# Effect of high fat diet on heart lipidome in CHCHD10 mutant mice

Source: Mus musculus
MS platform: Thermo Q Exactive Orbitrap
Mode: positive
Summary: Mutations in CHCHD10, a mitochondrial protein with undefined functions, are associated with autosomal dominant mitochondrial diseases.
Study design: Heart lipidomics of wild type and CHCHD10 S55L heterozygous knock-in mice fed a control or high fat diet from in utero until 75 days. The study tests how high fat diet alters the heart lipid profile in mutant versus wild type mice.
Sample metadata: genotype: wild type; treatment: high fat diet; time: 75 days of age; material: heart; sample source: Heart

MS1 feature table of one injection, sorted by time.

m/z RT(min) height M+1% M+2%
691.504 21.77 6.0e5 48 -
676.586 21.77 4.9e5 - -
892.675 21.77 4.7e5 48 -
605.512 21.77 4.3e5 - -
1089.815 21.77 4.1e5 48 -
1126.903 21.77 3.8e5 70 -
652.587 21.79 4.1e6 47 11
1098.875 21.79 3.6e6 66 27
626.571 21.79 3.2e6 39 7
675.532 21.79 1.6e6 49 -
646.577 21.79 1.1e6 30 -
1103.831 21.79 8.4e5 68 25
591.534 21.79 8.3e5 42 -
766.655 21.79 8.0e5 57 20
651.532 21.79 7.6e5 51 -
600.555 21.79 4.4e5 - -
353.304 21.79 4.0e5 - -
657.542 21.81 2.0e6 - -
631.527 21.81 1.8e6 - -
1182.969 21.81 1.5e6 89 33
1168.953 21.81 1.1e6 69 30
1196.985 21.81 1.0e6 64 -
617.549 21.81 5.0e5 46 -
673.516 21.81 4.9e5 47 -
647.501 21.81 4.5e5 49 -
1139.901 21.81 4.1e5 - -
1112.890 21.83 5.2e6 74 31
666.639 21.83 4.6e6 42 11
688.621 21.83 1.7e6 49 -
1117.846 21.83 1.2e6 65 26
389.305 21.83 8.3e5 27 -
792.670 21.83 7.6e5 62 -
740.615 21.85 2.0e6 55 -
745.572 21.85 8.5e5 62 -
596.597 21.87 2.9e6 43 10
721.573 21.87 2.4e6 49 15
580.639 21.87 1.6e6 45 -
662.605 21.87 1.1e6 41 -
648.628 21.87 8.9e5 - -
618.578 21.87 6.3e5 52 -
786.635 21.87 3.9e5 - -
784.664 21.87 3.7e5 55 -
716.618 21.89 5.8e6 51 14
714.603 21.89 2.4e6 50 -
678.603 21.89 1.2e6 53 -
719.558 21.89 1.1e6 45 -
852.647 21.89 1.0e6 - -
737.548 21.89 5.9e5 42 -
683.558 21.89 5.8e5 47 -
720.649 21.89 3.7e5 47 -
695.558 21.91 5.3e6 47 11
640.623 21.91 3.7e6 45 8
711.532 21.91 1.2e6 48 17
699.590 21.91 4.7e5 47 -
725.605 21.91 4.5e5 - -
655.566 21.93 4.1e6 40 11
672.592 21.93 3.5e6 36 -
677.547 21.93 2.2e6 57 -
709.717 21.93 1.5e6 42 14
695.701 21.93 1.1e6 44 12
652.632 21.93 7.4e5 43 -
832.676 21.93 6.7e5 52 -
660.629 21.93 5.8e5 43 -
674.577 21.93 5.1e5 - -
572.576 21.93 4.7e5 41 -
553.389 21.93 4.3e5 - -
764.522 21.93 3.5e5 - -
653.548 21.95 1.4e6 40 -
648.592 21.95 1.4e6 42 -
715.558 21.95 3.7e5 - -
858.693 21.97 5.7e5 59 -
834.679 21.99 3.3e6 57 14
818.718 21.99 2.1e6 27 -
794.686 21.99 9.2e5 57 18
735.733 21.99 9.1e5 - -
829.715 22.01 6.1e6 44 11
812.696 22.01 3.1e6 46 14
680.702 22.01 1.4e6 42 -
1084.859 22.01 1.2e6 66 -
851.696 22.01 9.0e5 - -
361.273 22.01 5.4e5 - -
1169.956 22.01 4.6e5 - -
694.718 22.03 3.4e6 43 12
387.289 22.03 7.4e5 30 -
831.701 22.03 4.8e5 39 -
1098.875 22.05 2.6e6 64 26
1103.831 22.05 6.5e5 77 31
742.634 22.07 1.1e6 54 17
680.583 22.07 6.0e5 52 -
747.589 22.07 4.3e5 51 -
906.258 22.09 4.1e6 82 74
1033.743 22.09 1.8e6 65 20
804.683 22.09 1.3e6 56 -
706.597 22.09 8.0e5 47 -
756.535 22.09 7.7e5 37 -
1002.773 22.09 4.5e5 - -
1055.726 22.09 4.3e5 54 -
570.441 22.09 4.1e5 - -
728.618 22.09 3.7e5 - -
993.752 22.09 3.4e5 49 -
1028.788 22.11 3.3e6 71 48
687.532 22.11 2.9e6 41 16
774.355 22.11 6.8e5 31 -
575.503 22.11 5.4e5 47 -
708.649 22.11 4.2e5 48 -
619.527 22.13 7.2e6 43 8
367.320 22.13 5.8e6 24 -
313.273 22.13 4.0e6 18 -
649.575 22.13 2.4e6 46 12
577.518 22.13 2.0e6 40 -
744.590 22.13 9.1e5 - -
1052.763 22.13 5.2e5 87 -
774.673 22.13 5.2e5 - -
1047.812 22.13 5.1e5 54 -
704.504 22.13 4.0e5 - -
661.516 22.15 5.6e6 43 13
623.561 22.15 4.2e6 42 14
674.606 22.15 2.2e6 37 -
1054.805 22.15 1.5e6 65 51
753.427 22.15 1.3e6 36 -
635.500 22.15 1.2e6 40 -
730.519 22.15 1.2e6 51 -
679.563 22.15 1.1e6 34 -
597.545 22.15 8.5e5 - -
703.500 22.15 4.2e5 - -
657.580 22.17 4.4e6 48 12
581.551 22.17 2.6e6 44 9
563.539 22.17 2.4e6 40 9
706.680 22.17 8.5e5 47 -
682.634 22.17 8.4e5 45 -
1059.758 22.17 6.9e5 76 -
896.710 22.17 5.7e5 54 -
894.694 22.17 4.5e5 71 -
697.573 22.19 3.3e6 39 12
749.748 22.19 2.4e6 54 17
686.584 22.19 2.0e6 49 -
735.732 22.19 1.7e6 49 -
612.606 22.19 5.8e5 49 -
537.522 22.21 7.6e5 - -
365.304 22.21 7.0e5 - -
713.550 22.21 6.6e5 - -
830.663 22.21 5.9e5 - -
684.649 22.21 5.6e5 49 -
675.587 22.21 4.6e5 - -
846.693 22.23 3.2e6 60 20
872.708 22.23 2.6e6 59 18
654.638 22.23 1.9e6 48 14
806.684 22.23 7.0e5 56 -
264.268 22.23 6.9e5 - -
721.717 22.23 4.5e5 61 -
787.639 22.23 4.5e5 - -
723.732 22.25 5.9e6 54 13
709.717 22.25 4.1e6 49 13
660.568 22.25 3.7e6 46 -
666.648 22.25 2.4e6 43 -
586.591 22.25 1.9e6 51 13
1112.890 22.25 1.7e6 77 40
680.665 22.25 1.7e6 34 -
695.701 22.25 1.3e6 56 -
580.602 22.25 9.4e5 41 -
780.669 22.25 9.3e5 42 -
369.336 22.25 9.1e5 - -
760.620 22.25 6.3e5 53 -
1196.983 22.25 5.9e5 57 -
754.655 22.25 5.3e5 40 -
809.697 22.25 3.8e5 - -
1117.846 22.25 3.5e5 74 -
1126.905 22.27 2.2e6 76 38
598.576 22.27 4.2e5 - -
1131.861 22.27 4.1e5 - -
780.628 22.27 3.6e5 - -
1006.781 22.28 8.8e5 63 -
608.567 22.28 5.0e5 - -
824.654 22.30 5.6e6 66 20
843.731 22.30 2.6e6 51 17
589.555 22.30 7.8e5 41 -
846.635 22.30 6.0e5 63 -
898.723 22.30 4.3e5 74 -
1028.761 22.30 3.4e5 80 -
767.632 22.32 3.8e5 - -
788.649 22.32 3.7e5 - -
749.547 22.34 5.0e6 67 21
980.277 22.36 2.1e6 87 79
771.602 22.36 1.8e6 38 -
786.638 22.36 1.4e6 - -
765.522 22.36 1.2e6 58 -
772.622 22.36 7.4e5 - -
645.488 22.36 6.9e5 51 -
773.627 22.36 6.3e5 - -
535.378 22.36 5.4e5 50 -
467.315 22.36 5.1e5 - -
768.671 22.36 4.9e5 51 -
906.773 22.36 4.3e5 62 -
399.252 22.36 3.5e5 - -
577.425 22.38 6.5e5 42 -
626.590 22.38 5.7e5 46 -
624.593 22.38 5.1e5 - -
1036.766 22.38 4.9e5 63 -
509.362 22.38 4.7e5 32 -
685.574 22.38 4.4e5 - -
